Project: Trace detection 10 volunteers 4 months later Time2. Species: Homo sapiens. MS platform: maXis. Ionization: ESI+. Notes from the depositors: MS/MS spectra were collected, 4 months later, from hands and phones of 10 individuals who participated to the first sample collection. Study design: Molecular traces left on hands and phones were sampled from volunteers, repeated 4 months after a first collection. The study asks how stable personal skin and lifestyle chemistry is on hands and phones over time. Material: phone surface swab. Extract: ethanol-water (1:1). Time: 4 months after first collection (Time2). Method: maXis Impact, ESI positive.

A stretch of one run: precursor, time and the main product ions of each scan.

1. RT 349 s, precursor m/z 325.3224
{[98.9817, 175], [137.1315, 80], [143.1103, 86], [183.1470, 147], [189.1107, 110], [211.1153, 98], [212.1462, 104], [261.2187, 88], [267.1599, 88], [268.1769, 86], [281.2943, 181], [285.0057, 106], [288.7405, 145], [289.1871, 86], [295.0136, 96], [297.1231, 118], [304.0862, 114], [305.2047, 118], [307.2251, 108], [308.0624, 88], [323.3124, 82], [325.3238, 1000]}

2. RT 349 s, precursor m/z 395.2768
{[105.0709, 674], [130.0518, 568], [130.9772, 674], [133.0971, 611], [147.1139, 663], [169.0740, 684], [177.1675, 568], [178.9761, 695], [207.0923, 600], [211.0953, 705], [229.1956, 674], [258.8599, 537], [279.1562, 611], [293.2047, 568], [307.1354, 663], [352.1335, 548], [355.1516, 1000], [376.7187, 684], [388.7179, 568], [393.2022, 548], [393.2318, 611], [393.2986, 621]}

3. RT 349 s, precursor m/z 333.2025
{[89.0591, 289], [110.0971, 318], [175.1389, 318], [178.0242, 312], [179.0367, 694], [187.1344, 283], [208.9811, 335], [219.1927, 243], [220.1779, 237], [233.0989, 410], [240.2416, 254], [253.2043, 376], [255.1716, 324], [278.1762, 526], [285.2140, 358], [289.1551, 434], [289.2277, 243], [290.1596, 1000], [291.1624, 318], [294.2007, 341], [295.1983, 254], [333.2063, 434]}

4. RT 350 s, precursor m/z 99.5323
{[89.5443, 894], [90.5263, 1000], [99.5357, 918]}

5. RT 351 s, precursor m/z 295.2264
{[99.9690, 362], [111.0849, 425], [116.1119, 551], [119.0837, 409], [121.0989, 378], [128.1095, 362], [139.1478, 520], [169.1231, 394], [171.1401, 378], [175.1152, 402], [179.1119, 425], [217.1467, 409], [217.1922, 354], [217.9980, 402], [220.1838, 386], [227.0854, 472], [242.0867, 496], [251.1557, 346], [255.2157, 346], [267.8445, 402], [279.2361, 614], [295.2289, 1000]}

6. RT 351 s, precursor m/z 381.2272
{[107.9690, 119], [130.1289, 122], [131.9560, 126], [155.1082, 144], [201.1242, 117], [208.1848, 112], [229.0750, 134], [303.1081, 141], [307.1861, 107], [310.3159, 105], [319.2065, 122], [336.3050, 146], [339.1522, 105], [340.6952, 156], [351.1555, 124], [353.1548, 134], [354.2128, 139], [358.1980, 180], [358.8462, 141], [363.2247, 126], [371.1536, 109], [381.2266, 1000]}

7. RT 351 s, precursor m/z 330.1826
{[111.1163, 40], [149.0586, 28], [164.0729, 40], [177.0311, 34], [201.1665, 24], [223.1021, 28], [224.0974, 39], [233.0913, 145], [233.1200, 39], [234.0939, 30], [239.2092, 31], [245.0466, 28], [275.2362, 27], [277.1281, 38], [283.1941, 27], [288.9602, 24], [289.1534, 1000], [290.1569, 166], [302.1491, 29], [307.1611, 69], [313.2572, 30], [328.1901, 29]}

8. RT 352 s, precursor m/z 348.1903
{[107.0857, 231], [157.0900, 195], [162.9049, 118], [163.1107, 195], [177.0270, 204], [201.0875, 226], [209.0500, 172], [221.0764, 204], [224.9072, 199], [227.1302, 145], [233.0890, 498], [247.0977, 181], [254.1583, 213], [289.1554, 1000], [306.1858, 222], [307.0640, 258], [307.1547, 222], [309.1635, 240], [330.1688, 244], [333.1808, 258], [338.1725, 244], [348.1876, 154]}

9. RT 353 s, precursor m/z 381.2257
{[85.0667, 337], [109.0651, 287], [111.0764, 321], [163.0598, 265], [184.0758, 265], [188.0965, 298], [193.0942, 287], [193.1329, 304], [195.1322, 276], [199.0381, 332], [207.1379, 276], [212.1634, 315], [220.1334, 276], [274.1378, 365], [321.3184, 282], [338.3298, 293], [340.6877, 442], [356.6778, 293], [361.1986, 287], [379.2423, 663], [379.2850, 282], [381.2238, 1000]}

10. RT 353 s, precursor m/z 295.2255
{[96.0872, 301], [110.0991, 282], [133.1049, 331], [135.1205, 393], [153.0947, 325], [168.1435, 331], [178.1647, 251], [179.1410, 282], [226.9563, 344], [237.2401, 239], [253.1217, 264], [255.2285, 264], [267.2681, 362], [276.2077, 325], [277.0949, 245], [277.1707, 405], [277.2506, 288], [278.2324, 288], [279.2487, 233], [293.2180, 251], [293.2692, 301], [295.2249, 1000]}

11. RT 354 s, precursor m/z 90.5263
{[79.0216, 569], [79.9959, 457], [80.0350, 604], [88.0230, 1000]}

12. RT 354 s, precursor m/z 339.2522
{[79.0658, 368], [123.1156, 276], [135.0814, 342], [142.9390, 342], [228.1274, 401], [236.0801, 217], [267.2359, 336], [291.1942, 349], [294.2178, 342], [296.2933, 533], [298.0295, 79], [298.3423, 224], [303.3025, 368], [313.2047, 204], [316.1420, 309], [323.2517, 382], [335.0801, 460], [337.1006, 664], [337.2404, 513], [337.2805, 283], [337.3207, 329], [339.2484, 1000]}

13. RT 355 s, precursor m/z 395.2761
{[185.1062, 301], [191.1414, 295], [207.1382, 330], [235.1331, 324], [270.2178, 290], [279.1996, 312], [285.2511, 295], [287.2647, 335], [288.2066, 301], [313.1519, 392], [322.1505, 301], [325.2387, 648], [326.2284, 352], [351.1372, 330], [353.1801, 324], [357.1708, 318], [359.0162, 301], [373.1983, 352], [393.1670, 358], [393.2072, 551], [393.2709, 562], [395.2802, 1000]}

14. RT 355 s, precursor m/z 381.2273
{[121.0705, 344], [121.0989, 320], [129.0890, 400], [191.0396, 448], [228.1304, 336], [249.0854, 336], [266.2868, 416], [278.1995, 344], [297.2364, 400], [301.2334, 480], [308.2931, 464], [313.2505, 328], [334.2791, 416], [338.3355, 496], [340.1374, 328], [341.1585, 408], [345.9281, 504], [364.2731, 336], [377.1361, 352], [379.2067, 760], [379.2401, 1000], [379.2920, 400]}

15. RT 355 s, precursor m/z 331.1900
{[110.1055, 82], [177.0484, 70], [184.0707, 82], [229.0693, 84], [231.0525, 84], [233.0808, 59], [233.1051, 82], [235.0996, 67], [237.1670, 71], [251.1060, 68], [253.2171, 66], [255.2321, 60], [259.1996, 91], [289.1548, 409], [290.1595, 198], [296.8386, 60], [297.1439, 92], [307.1631, 98], [313.1801, 64], [315.1520, 64], [329.3561, 70], [331.1875, 1000]}

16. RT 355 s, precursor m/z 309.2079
{[91.0536, 163], [97.0634, 136], [99.0796, 136], [109.1027, 150], [139.1150, 168], [150.1371, 179], [153.0925, 144], [165.0918, 251], [165.1302, 152], [178.1332, 158], [181.1196, 201], [193.1201, 152], [195.1088, 166], [199.0665, 142], [216.0777, 139], [263.2004, 166], [289.2177, 147], [291.1979, 1000], [292.1983, 214], [293.2288, 160], [297.1679, 144], [307.1948, 168]}

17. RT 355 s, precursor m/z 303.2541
{[83.0869, 594], [85.0650, 547], [95.0859, 1000], [97.0594, 594], [106.0238, 570], [111.1165, 438], [119.0794, 422], [123.1178, 438], [137.0990, 414], [137.1348, 891], [145.0823, 445], [151.1435, 422], [203.1763, 414], [204.1801, 430], [211.2042, 594], [212.2043, 625], [221.1943, 758], [222.1874, 727], [239.2016, 562], [245.1124, 492], [283.1509, 438], [285.2519, 727]}

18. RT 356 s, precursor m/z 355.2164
{[85.1063, 181], [89.0564, 212], [91.0612, 206], [107.0703, 1000], [108.0737, 218], [119.0859, 178], [123.0803, 187], [123.1072, 215], [193.1222, 178], [196.0873, 187], [245.0656, 174], [245.2308, 190], [251.2007, 174], [271.0102, 178], [275.2563, 280], [296.2963, 290], [315.1520, 184], [331.2079, 171], [331.2942, 442], [332.3099, 209], [333.6682, 174], [343.1539, 252]}

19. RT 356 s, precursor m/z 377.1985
{[107.0241, 159], [133.0949, 117], [145.0549, 131], [149.1389, 133], [163.1135, 93], [185.1253, 117], [239.1487, 175], [244.1225, 123], [258.1076, 117], [276.1354, 117], [277.1361, 97], [296.2663, 121], [297.2420, 1000], [298.2397, 385], [299.1094, 129], [307.0923, 95], [318.2049, 123], [334.2755, 135], [340.6956, 127], [343.1877, 107], [375.2180, 187], [377.1932, 165]}

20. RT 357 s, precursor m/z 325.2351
{[85.1035, 94], [123.1177, 120], [137.1268, 66], [146.1041, 73], [150.1369, 70], [172.0708, 67], [211.1125, 77], [215.1365, 75], [239.1231, 63], [247.2385, 69], [251.0711, 123], [262.2328, 81], [267.2682, 87], [272.1512, 78], [275.0877, 71], [282.2769, 100], [295.6804, 98], [307.2728, 89], [308.2649, 65], [322.7864, 70], [323.1825, 63], [325.2362, 1000]}

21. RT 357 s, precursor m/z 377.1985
{[91.0762, 95], [134.1069, 85], [178.1250, 77], [185.0844, 79], [191.1027, 111], [203.1360, 92], [210.0987, 99], [223.1646, 94], [270.1096, 99], [282.0498, 117], [283.0869, 104], [297.2415, 1000], [298.2379, 281], [299.2571, 77], [303.1775, 90], [339.1578, 99], [357.2626, 90], [361.1610, 77], [365.1888, 94], [375.2140, 164], [375.2791, 104], [377.2035, 84]}

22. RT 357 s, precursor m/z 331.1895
{[136.0777, 414], [149.0707, 406], [175.0018, 286], [177.0323, 474], [191.1853, 241], [227.1183, 384], [229.1533, 459], [232.9681, 338], [247.0883, 353], [268.2615, 233], [289.1548, 1000], [290.1509, 384], [291.6934, 391], [292.1593, 481], [293.0853, 459], [307.1584, 406], [308.1740, 406], [311.2632, 338], [328.2009, 233], [329.2076, 346], [329.2401, 271], [331.1915, 850]}

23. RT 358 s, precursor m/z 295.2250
{[132.0887, 738], [152.1359, 775], [170.1365, 688], [183.1401, 1000], [184.1110, 488], [195.1406, 525], [226.9533, 388], [237.1483, 400], [237.1851, 488], [241.0751, 825], [243.1685, 725], [244.1782, 750], [259.1992, 362], [277.2074, 525], [286.1625, 338], [293.2114, 550], [295.2208, 963]}

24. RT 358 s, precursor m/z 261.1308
{[121.0987, 128], [166.0647, 175], [198.9622, 80], [203.0875, 33], [204.1468, 105], [240.1426, 130], [261.1314, 1000]}

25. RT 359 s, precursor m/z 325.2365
{[77.0035, 352], [99.0794, 192], [155.1428, 244], [167.1333, 275], [183.0376, 264], [200.1092, 357], [207.1320, 264], [214.1187, 233], [215.0224, 228], [217.0877, 259], [223.0811, 316], [251.0718, 295], [251.1465, 352], [255.0885, 285], [265.1832, 295], [267.2614, 290], [279.2290, 207], [285.2875, 290], [307.2591, 207], [308.2681, 254], [323.2654, 218], [325.2359, 1000]}

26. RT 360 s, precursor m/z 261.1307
{[203.1386, 112], [205.0948, 203], [221.1531, 147], [222.1843, 242], [231.1427, 200], [258.9940, 70], [261.1312, 1000]}

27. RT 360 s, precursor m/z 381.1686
{[99.0477, 156], [128.1070, 142], [135.1181, 122], [149.1046, 152], [155.1056, 98], [166.9969, 164], [221.0141, 125], [243.1527, 166], [246.0911, 112], [263.1873, 127], [281.2613, 98], [295.2285, 108], [319.2701, 122], [321.3360, 130], [322.3107, 125], [341.1873, 147], [345.2097, 108], [379.1672, 100], [379.2255, 139], [379.2528, 149], [379.2834, 103], [381.1677, 1000]}

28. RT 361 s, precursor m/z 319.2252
{[83.0505, 110], [90.0667, 136], [133.0818, 168], [140.9897, 125], [151.1021, 161], [151.9052, 34], [199.0691, 116], [203.1020, 45], [217.0498, 87], [217.1964, 119], [245.0809, 130], [255.8904, 103], [267.1284, 136], [273.1272, 89], [278.2325, 125], [279.9614, 96], [298.1564, 130], [301.2142, 237], [302.2184, 94], [303.2537, 105], [319.2240, 1000]}

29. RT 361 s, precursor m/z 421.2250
{[97.1017, 74], [109.1011, 82], [127.0753, 74], [133.0638, 87], [183.1159, 93], [198.1548, 77], [226.9504, 77], [255.2032, 92], [273.0976, 96], [297.6893, 79], [305.2394, 76], [322.6792, 87], [341.2674, 1000], [342.2689, 201], [368.1805, 77], [381.1729, 82], [385.2216, 77], [401.1680, 82], [401.2318, 77], [412.1927, 82], [419.2307, 82], [421.2247, 234]}

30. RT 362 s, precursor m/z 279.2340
{[81.0719, 376], [84.0858, 287], [91.0554, 522], [95.0822, 303], [110.0992, 365], [121.0705, 281], [123.1112, 275], [137.1293, 320], [138.1379, 264], [146.0586, 337], [149.1292, 315], [151.1425, 292], [177.1622, 303], [196.0984, 393], [205.1551, 292], [209.1250, 365], [213.9182, 309], [223.1707, 264], [233.2175, 281], [243.2153, 270], [264.2479, 309], [279.2305, 1000]}

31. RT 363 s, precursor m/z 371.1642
{[85.0283, 97], [105.0689, 101], [118.0868, 112], [123.0427, 101], [145.1023, 99], [153.1219, 89], [185.1171, 116], [195.1436, 107], [230.7924, 128], [261.2253, 89], [279.2349, 99], [280.2281, 87], [289.2549, 110], [310.3092, 101], [324.3296, 148], [329.2017, 105], [331.2296, 101], [345.2178, 91], [347.2159, 105], [352.1971, 114], [369.3635, 116], [371.1623, 1000]}

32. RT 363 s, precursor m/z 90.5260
{[79.0181, 1000], [88.0030, 521], [88.0255, 571], [90.5234, 513]}

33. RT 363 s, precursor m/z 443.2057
{[89.0591, 109], [133.0847, 309], [135.1058, 127], [151.0285, 133], [187.1481, 114], [195.1278, 281], [233.1688, 131], [239.1879, 172], [305.1979, 133], [308.1918, 118], [331.0485, 118], [363.3090, 1000], [364.1250, 112], [364.3167, 268], [365.3109, 116], [402.1815, 120], [405.1644, 120], [418.2029, 114], [426.3577, 120], [432.7221, 167], [441.2873, 176], [443.2073, 633]}

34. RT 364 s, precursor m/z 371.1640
{[147.0752, 65], [151.0748, 72], [151.1433, 69], [159.0140, 77], [178.0798, 58], [183.1239, 55], [189.1160, 75], [189.1598, 52], [201.1496, 58], [231.1067, 58], [256.1197, 71], [281.0446, 58], [293.2249, 57], [310.3089, 54], [311.1719, 55], [315.2718, 76], [319.2953, 54], [328.1216, 80], [330.1797, 54], [339.2567, 64], [341.1619, 69], [371.1629, 1000]}

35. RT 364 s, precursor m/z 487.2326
{[159.1194, 65], [227.0583, 64], [255.1269, 64], [343.1019, 68], [365.1549, 103], [367.2749, 80], [383.1588, 203], [383.2863, 65], [401.1687, 160], [408.3387, 103], [419.1765, 132], [420.1678, 100], [421.1786, 88], [424.1836, 108], [425.2238, 67], [442.1900, 171], [450.2654, 78], [453.3385, 90], [460.2177, 77], [470.2481, 69], [470.2999, 70], [487.2291, 1000]}

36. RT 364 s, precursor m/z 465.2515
{[156.0789, 160], [193.1662, 152], [223.0962, 193], [277.2142, 152], [291.2007, 157], [311.1965, 183], [313.1375, 157], [351.1853, 167], [369.2083, 170], [381.1737, 198], [385.2920, 1000], [386.2949, 475], [386.3369, 221], [387.2928, 162], [395.2980, 165], [419.1818, 178], [426.1929, 170], [442.2034, 162], [460.1651, 201], [460.2008, 228], [463.2618, 188], [465.2481, 393]}

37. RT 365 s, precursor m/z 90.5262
{[79.0174, 657], [79.5212, 413], [81.5213, 406], [84.1349, 315], [88.0226, 1000], [90.5268, 350]}

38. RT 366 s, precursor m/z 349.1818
{[131.0020, 313], [144.1309, 30], [165.0966, 258], [210.1159, 252], [215.0546, 202], [217.0789, 202], [239.1413, 202], [267.2192, 207], [289.1482, 258], [325.1718, 162], [333.2059, 162], [339.1868, 293], [341.1837, 146], [347.1946, 283], [347.2465, 298], [349.1833, 1000]}

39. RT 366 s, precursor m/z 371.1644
{[80.9475, 98], [95.0873, 87], [123.1179, 83], [136.9220, 96], [142.1288, 81], [153.1294, 91], [153.1664, 91], [181.1983, 117], [186.0417, 132], [211.0752, 83], [231.1676, 130], [233.2328, 92], [263.2332, 83], [279.2278, 96], [280.2485, 126], [295.2225, 89], [310.1972, 108], [353.2694, 113], [355.2704, 94], [369.1709, 179], [369.2532, 92], [371.1638, 1000]}

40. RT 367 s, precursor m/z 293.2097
{[95.0854, 227], [99.0836, 213], [150.1103, 56], [160.1205, 194], [161.0587, 338], [161.0789, 199], [161.0991, 282], [174.9995, 162], [175.1522, 278], [193.1527, 269], [235.0753, 185], [237.1057, 144], [248.9159, 162], [253.7939, 32], [288.1527, 190], [290.0850, 74], [293.2106, 1000]}

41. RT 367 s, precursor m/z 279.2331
{[83.0887, 320], [95.0841, 1000], [97.1065, 325], [109.1003, 290], [111.1186, 308], [123.1201, 426], [125.0914, 314], [133.0972, 539], [137.1340, 385], [140.0580, 272], [151.0628, 331], [161.1294, 331], [164.1318, 266], [167.1440, 367], [177.1650, 296], [179.1440, 272], [207.1742, 302], [209.1568, 272], [245.2280, 539], [262.2429, 420], [263.2267, 308], [279.2352, 781]}

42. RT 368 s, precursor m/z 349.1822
{[97.1027, 268], [107.0839, 159], [123.0451, 130], [151.1094, 163], [165.0946, 207], [180.0189, 276], [203.1080, 179], [205.0385, 211], [211.1881, 179], [233.0931, 228], [235.1273, 211], [268.2360, 232], [272.2470, 191], [289.1519, 195], [300.9091, 106], [308.2795, 142], [309.1957, 114], [310.2044, 260], [315.6648, 207], [323.1125, 191], [347.3106, 183], [349.1810, 1000]}

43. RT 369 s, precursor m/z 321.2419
{[111.1206, 91], [133.0856, 86], [145.1004, 80], [155.1108, 88], [157.0975, 19], [162.0982, 90], [178.1197, 52], [186.9275, 79], [194.1245, 31], [194.1578, 90], [221.2245, 55], [224.1021, 83], [243.1314, 68], [282.1837, 74], [301.0847, 61], [302.2115, 76], [303.2145, 69], [304.2319, 102], [307.1897, 80], [319.2292, 58], [321.2415, 1000]}

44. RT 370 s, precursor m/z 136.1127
{[108.0870, 86], [136.1123, 1000]}

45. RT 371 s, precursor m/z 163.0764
{[79.9460, 65], [88.1168, 49], [104.9505, 76], [105.0333, 382], [106.0380, 46], [120.9653, 69], [131.0477, 73], [163.0755, 1000]}

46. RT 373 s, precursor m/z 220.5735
{[79.0711, 91], [96.0892, 182], [105.0350, 1000], [105.0566, 172], [116.9325, 219], [139.0187, 219], [147.0825, 248], [160.9906, 161], [161.0941, 350], [163.0879, 190], [179.0026, 372], [181.0025, 179], [196.9250, 208], [197.0106, 84], [197.0497, 150], [198.0147, 212], [199.0635, 84], [201.1355, 201], [205.0039, 164], [209.0656, 339], [216.0248, 77], [218.0626, 193]}

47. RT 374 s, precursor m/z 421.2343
{[109.0699, 48], [128.1409, 44], [131.0727, 59], [135.1182, 44], [137.0964, 54], [146.9826, 68], [149.1339, 49], [184.0731, 56], [221.0540, 97], [229.1891, 50], [263.2004, 48], [269.2206, 45], [306.2693, 45], [321.1393, 63], [322.1469, 52], [337.2000, 84], [350.3341, 61], [351.1815, 50], [365.1331, 75], [375.1980, 49], [419.2613, 86], [421.2308, 1000]}

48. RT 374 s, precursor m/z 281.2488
{[80.9509, 635], [81.0728, 510], [93.0699, 856], [97.0626, 558], [97.0993, 933], [133.1039, 548], [149.1266, 519], [163.1437, 606], [175.1493, 490], [176.1463, 596], [183.1347, 500], [189.1598, 1000], [206.0995, 615], [207.1691, 577], [208.1704, 529], [222.2349, 635], [225.1938, 490], [237.2205, 933], [263.2375, 779], [264.2800, 586], [265.1801, 558], [265.2126, 644]}

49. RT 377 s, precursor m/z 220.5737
{[90.9738, 149], [105.0332, 240], [106.0360, 253], [143.9974, 140], [160.9979, 186], [179.0119, 262], [197.0247, 204], [198.0177, 308], [199.0608, 199], [200.0533, 357], [203.1361, 204], [203.1758, 249], [204.0136, 190], [209.0648, 1000], [215.0199, 163], [216.9708, 235], [218.0682, 312]}

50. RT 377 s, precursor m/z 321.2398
{[95.0911, 118], [105.0281, 159], [123.0780, 115], [147.1163, 109], [169.0973, 141], [198.1605, 74], [207.1782, 150], [231.0101, 124], [231.0554, 115], [245.0717, 162], [255.1271, 171], [263.2330, 106], [277.0919, 156], [286.1728, 150], [291.0991, 135], [303.2227, 194], [305.1735, 103], [319.2281, 276], [321.2385, 1000]}

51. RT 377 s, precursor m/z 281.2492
{[97.9890, 586], [107.0838, 529], [109.1032, 596], [111.0808, 692], [111.1158, 798], [115.0763, 635], [121.1011, 500], [123.1146, 1000], [147.1188, 500], [147.1453, 481], [168.0250, 625], [181.1240, 471], [197.1532, 558], [205.1579, 539], [211.0317, 644], [232.0882, 615], [237.1025, 471], [237.2292, 529], [242.1302, 711], [245.2237, 548], [263.2410, 971], [264.2446, 750]}

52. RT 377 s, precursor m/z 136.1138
{[94.0228, 102], [117.9787, 102], [136.1116, 1000]}

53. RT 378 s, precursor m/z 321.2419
{[138.9366, 197], [147.0825, 211], [160.9928, 127], [161.1266, 137], [165.1684, 225], [179.0586, 303], [208.9436, 92], [215.1861, 166], [225.1819, 166], [237.0932, 187], [247.8617, 201], [261.1189, 158], [263.1651, 151], [277.2143, 187], [284.8981, 239], [294.9589, 28], [296.9172, 194], [305.2498, 225], [319.2276, 137], [321.2394, 1000]}

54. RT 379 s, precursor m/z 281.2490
{[97.1026, 897], [111.1158, 720], [119.0858, 636], [123.1192, 598], [124.1223, 514], [136.1212, 514], [139.1102, 673], [149.1290, 514], [161.1367, 1000], [176.1569, 654], [182.1772, 607], [191.1715, 570], [193.1539, 570], [208.1761, 570], [213.1822, 523], [231.0764, 523], [245.2195, 878], [263.1811, 607], [263.2421, 888], [264.2315, 925], [265.2234, 533], [281.2509, 551]}

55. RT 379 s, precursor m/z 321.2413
{[123.0007, 113], [126.1415, 187], [150.1369, 150], [151.0308, 68], [157.1199, 178], [165.1300, 190], [167.1797, 176], [189.1653, 127], [198.9596, 116], [200.0418, 113], [207.1007, 99], [221.2303, 99], [227.0823, 105], [238.1085, 125], [252.1033, 136], [263.2416, 167], [267.8965, 102], [281.2482, 122], [317.1085, 125], [319.1673, 122], [319.2151, 204], [321.2425, 1000]}

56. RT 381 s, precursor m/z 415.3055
{[99.0061, 343], [133.0593, 302], [147.1209, 285], [150.1417, 384], [226.2072, 366], [230.9341, 349], [231.0641, 320], [257.1844, 331], [269.9949, 308], [280.1676, 285], [288.9126, 337], [297.2753, 1000], [312.1449, 355], [336.2317, 302], [373.1920, 349], [374.1807, 343], [393.1639, 314], [393.2073, 355], [395.3214, 302], [403.1912, 349], [413.1910, 552], [413.2678, 407]}

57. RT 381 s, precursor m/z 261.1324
{[139.9893, 110], [140.9943, 129], [165.1273, 129], [167.0767, 129], [178.1115, 188], [193.0748, 140], [197.0048, 62], [238.1452, 129], [251.1150, 137], [261.1318, 1000]}

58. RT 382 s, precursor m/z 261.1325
{[89.0646, 177], [194.9154, 149], [203.1444, 103], [214.0402, 96], [214.9642, 142], [218.1124, 121], [221.1503, 93], [222.1874, 84], [227.1451, 91], [235.0382, 119], [239.9207, 107], [259.1671, 49], [261.1310, 1000]}

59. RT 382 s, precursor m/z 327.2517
{[95.0813, 154], [127.0797, 144], [130.0948, 148], [165.1617, 249], [193.0112, 164], [210.1246, 121], [245.2303, 131], [257.2483, 131], [269.2663, 108], [271.2260, 141], [280.3310, 128], [282.2670, 190], [284.1597, 187], [285.2843, 190], [287.2002, 164], [294.1525, 285], [300.1941, 59], [304.1900, 177], [318.0837, 223], [324.1500, 167], [325.2094, 148], [327.2491, 1000]}

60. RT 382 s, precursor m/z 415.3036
{[89.0609, 227], [113.1394, 207], [129.9904, 199], [151.0967, 207], [171.1035, 303], [208.2191, 223], [225.1847, 259], [241.2326, 211], [243.0350, 227], [277.2174, 207], [281.1346, 223], [288.9127, 187], [297.2771, 936], [349.1927, 195], [359.1477, 263], [373.2805, 195], [373.3459, 231], [397.3145, 187], [413.1877, 263], [413.3112, 187], [413.3732, 195], [415.2988, 1000]}

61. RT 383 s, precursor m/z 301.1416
{[91.0535, 41], [97.1044, 48], [144.0856, 57], [151.1164, 82], [181.0614, 38], [203.0878, 57], [209.0558, 88], [219.0276, 56], [240.1613, 51], [240.2292, 66], [245.0830, 113], [259.1672, 69], [260.1453, 32], [261.1124, 40], [278.9301, 30], [282.2738, 38], [286.1456, 16], [301.1411, 1000]}

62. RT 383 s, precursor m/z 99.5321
{[79.0180, 767], [88.0246, 1000], [97.0279, 756]}

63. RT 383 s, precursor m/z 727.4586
{[165.1275, 49], [211.0691, 45], [239.1169, 47], [244.0227, 45], [366.1494, 46], [382.2625, 45], [391.1857, 57], [419.2288, 50], [471.1376, 54], [478.8496, 46], [479.2357, 52], [491.3022, 47], [512.3351, 58], [541.2931, 48], [624.3409, 46], [642.3579, 82], [675.3748, 59], [724.3583, 47], [724.4271, 52], [724.9637, 47], [725.4167, 120], [727.4564, 1000]}
